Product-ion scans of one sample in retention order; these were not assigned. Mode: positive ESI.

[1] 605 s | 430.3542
(120.080 999);(166.086 355);(121.085 171);(103.053 62);(149.095 54);(93.067 50)

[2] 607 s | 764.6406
(379.282 999);(407.314 480);(380.285 230);(250.180 127);(408.317 121);(355.263 79);(357.280 62);(309.260 56);(373.273 54);(236.162 47)

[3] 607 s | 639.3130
(565.246 999);(566.247 343);(465.239 175);(480.245 143);(567.262 133);(379.282 114);(580.263 110);(608.260 90);(504.257 85);(521.237 76);(581.275 76);(177.056 75);(481.267 69);(479.237 67);(479.201 61);(522.258 61);(503.253 55);(637.399 54);(607.245 53);(162.966 52);(380.293 52);(283.110 51);(466.248 48);(636.471 41);(537.243 40)

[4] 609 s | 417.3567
(273.221 999);(161.133 708);(255.211 535);(137.059 290);(177.091 218);(191.109 190);(162.135 121);(173.132 121);(274.228 118);(149.096 97);(163.078 94);(147.117 92);(152.033 88);(159.117 74);(256.215 73);(149.133 68);(133.100 61);(109.096 57);(136.043 52);(181.050 49);(108.048 46);(138.061 45);(171.112 44);(135.120 42);(192.116 42);(119.080 40)

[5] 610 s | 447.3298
(149.097 999);(165.091 201);(387.286 196);(121.098 97);(175.151 83);(166.093 71);(191.109 71);(137.099 70);(150.100 69);(122.108 64);(93.070 58);(133.097 58);(95.085 47);(231.143 45);(109.102 44);(187.113 43);(147.110 40);(164.089 40)

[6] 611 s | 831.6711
(447.308 999);(448.310 254);(407.312 211);(828.498 71);(449.320 59)

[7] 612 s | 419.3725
(137.059 999);(177.091 937);(191.106 361);(138.065 204);(163.075 173);(178.093 125);(136.051 67);(255.210 61);(192.110 52);(273.223 51);(400.334 49);(149.094 46);(109.065 45)

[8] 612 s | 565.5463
(265.254 999);(247.242 678);(135.117 414);(149.133 320);(121.100 304);(163.149 262);(153.128 236);(266.257 229);(97.100 213);(109.101 191);(139.111 188);(177.162 185);(95.084 176);(191.178 170);(248.245 168);(529.500 142);(111.078 132);(107.084 131);(111.116 130);(125.097 125);(123.116 122);(209.192 109);(150.135 97);(165.163 87);(195.173 83);(283.260 78);(181.160 77);(167.143 75)

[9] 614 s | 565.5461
(265.253 999);(247.242 768);(135.117 442);(149.133 400);(121.100 359);(109.101 276);(95.085 258);(163.148 254);(139.111 211);(177.163 207);(107.085 199);(111.116 189);(191.179 185);(266.255 182);(97.101 173);(248.246 170);(153.128 160);(125.096 155);(167.143 146);(529.495 129);(181.159 124);(123.116 118);(111.080 116);(151.147 114);(195.174 105);(205.195 81);(137.132 79);(93.069 74)

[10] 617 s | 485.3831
(483.344 999);(482.378 296);(339.222 146);(283.271 134);(228.230 94);(203.066 92);(166.059 88);(305.284 86);(482.420 81);(308.948 74);(202.065 70);(276.125 70)

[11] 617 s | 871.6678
(447.309 999);(448.313 319);(485.359 267);(486.364 173);(487.363 56);(387.289 54);(449.319 45)

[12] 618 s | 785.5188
(405.298 999);(184.073 513);(406.309 185);(401.303 130);(491.261 116);(403.287 72);(402.311 71);(185.075 49);(535.291 46);(404.289 44)

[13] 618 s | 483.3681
(481.367 999);(283.266 140);(197.049 106);(270.940 88);(228.237 74);(248.042 71)

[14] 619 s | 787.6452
(405.298 999);(406.299 205);(785.486 107);(184.072 82);(491.262 48)

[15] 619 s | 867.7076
(485.359 999);(486.368 391);(487.374 103);(482.372 100);(405.309 96);(483.337 70);(481.367 65);(406.300 49)

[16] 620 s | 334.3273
(154.125 999);(95.086 811);(151.110 726);(182.152 667);(109.100 655);(121.104 555);(166.124 548);(107.086 522);(278.247 522);(107.050 438);(135.111 419);(167.131 378);(126.090 371);(140.106 371);(163.147 351);(98.059 348);(210.187 332);(152.109 316);(123.115 312);(233.229 282);(165.131 277);(109.060 275);(91.047 268);(224.197 257);(133.096 254);(105.072 247);(110.061 247);(180.141 247)

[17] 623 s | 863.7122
(481.366 999);(482.370 326);(405.297 106);(483.370 84)

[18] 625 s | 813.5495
(519.291 999);(405.301 440);(535.299 264);(520.290 205);(184.073 189);(335.255 164);(406.304 127);(317.213 124);(185.078 116);(261.220 113);(536.292 112);(337.266 109);(342.198 91);(351.261 87);(127.036 84);(262.227 82);(133.102 80);(433.337 80);(243.136 77);(259.208 77);(429.292 77);(109.101 76);(810.531 74);(434.247 71);(137.053 68)

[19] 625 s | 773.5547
(335.258 999);(611.465 786);(259.206 725);(333.243 509);(612.471 387);(241.195 209);(161.130 195);(133.101 192);(393.302 161);(185.133 154);(405.297 151);(231.212 147);(145.101 145);(147.119 142);(261.224 139);(171.118 120);(135.116 114);(187.143 106);(159.120 101);(773.561 98);(593.467 97);(261.155 96);(215.177 96);(121.103 94);(315.229 92);(334.251 92);(336.263 91);(257.190 88)

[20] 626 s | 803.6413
(421.291 999);(405.297 641);(422.294 239);(406.302 193);(419.277 105);(361.271 99);(423.295 43)

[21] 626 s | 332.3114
(152.106 999);(145.100 611);(126.093 540);(136.077 526);(107.077 459);(194.155 455);(82.070 446);(165.119 446);(219.102 357);(93.065 352);(98.055 348);(110.059 344)

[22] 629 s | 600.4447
(221.154 999);(165.091 435);(203.142 278);(340.239 165);(247.171 157);(222.157 135);(287.200 124);(181.121 118);(440.294 115);(119.084 102);(352.240 100);(147.080 97);(157.101 92);(183.116 92);(159.115 91);(145.101 90);(185.133 81);(163.114 80);(299.200 79);(211.150 78);(207.139 75);(427.284 72);(313.217 71);(133.101 71);(197.132 68);(325.217 65);(191.108 65);(171.118 63)

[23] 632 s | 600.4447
(221.154 999);(165.091 579);(203.143 323);(340.240 230);(147.080 152);(222.157 150);(145.100 139);(247.168 135);(440.294 132);(181.122 130);(352.239 130);(287.201 127);(159.116 111);(163.111 111);(185.133 105);(313.217 105);(207.138 103);(299.201 103);(119.085 102);(427.286 93);(157.101 89);(325.215 85);(151.075 83);(133.100 82);(197.132 75);(135.079 73);(190.136 73);(211.148 72)

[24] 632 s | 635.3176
(575.266 999);(576.270 517);(547.272 316);(476.207 202);(607.289 175);(608.285 143);(548.262 134);(577.278 129);(603.262 122);(633.483 91);(533.260 90);(447.214 89);(473.197 84);(446.203 81);(575.158 80);(579.273 72);(632.471 72);(475.214 69);(519.224 66);(277.149 61);(534.234 59);(533.207 59);(184.108 56);(353.224 56);(402.346 55);(487.201 55);(237.128 54);(437.301 54)

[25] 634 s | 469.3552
(187.037 999);(188.073 321);(188.037 172);(159.092 119);(146.062 80);(467.357 66);(137.131 45);(205.049 45)

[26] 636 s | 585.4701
(109.100 999);(145.101 711);(173.133 681);(147.118 664);(133.100 634);(175.147 551);(157.102 519);(185.134 510);(121.101 507);(221.155 432);(197.135 417);(171.118 416);(161.134 394);(119.084 392);(131.084 376);(558.012 337);(209.132 328);(223.148 327);(159.078 326);(149.132 319);(159.116 317);(201.163 308);(183.119 281);(107.087 280);(215.181 265);(135.117 256);(335.258 249);(195.117 231)

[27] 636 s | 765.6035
(357.279 999);(355.263 745);(358.284 223);(356.266 211);(309.258 203);(373.274 173);(729.547 163);(337.253 161);(730.546 88);(245.156 71);(215.178 64);(339.269 60);(310.261 55);(374.278 55)

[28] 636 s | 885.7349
(454.340 999);(455.346 287);(456.343 40)

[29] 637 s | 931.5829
(653.311 999);(654.315 540);(681.347 523);(769.483 162);(811.544 122);(491.281 114);(454.346 110);(682.349 109);(655.344 84);(655.311 69);(812.530 68);(336.269 67);(519.284 67);(769.418 67);(365.098 63);(539.111 56);(547.319 53);(654.264 53);(227.129 52);(475.316 52);(770.475 51)

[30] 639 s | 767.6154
(357.278 999);(355.264 361);(358.281 284);(309.258 110);(356.265 103);(337.254 79);(339.267 66);(221.153 65);(373.272 64);(729.544 63);(275.204 45);(215.183 45);(247.170 44);(201.165 43);(161.130 41)

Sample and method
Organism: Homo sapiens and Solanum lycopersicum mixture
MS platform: maXis
Preparation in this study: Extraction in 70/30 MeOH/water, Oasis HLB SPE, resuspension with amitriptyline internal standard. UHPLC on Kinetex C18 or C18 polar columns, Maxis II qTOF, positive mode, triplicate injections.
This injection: serum percent: 20; material: mixture of human serum (NIST SRM 1950), human fecal extracts and tomato seedling extract; extract: 70/30 methanol/water, SPE Oasis HLB
Dataset: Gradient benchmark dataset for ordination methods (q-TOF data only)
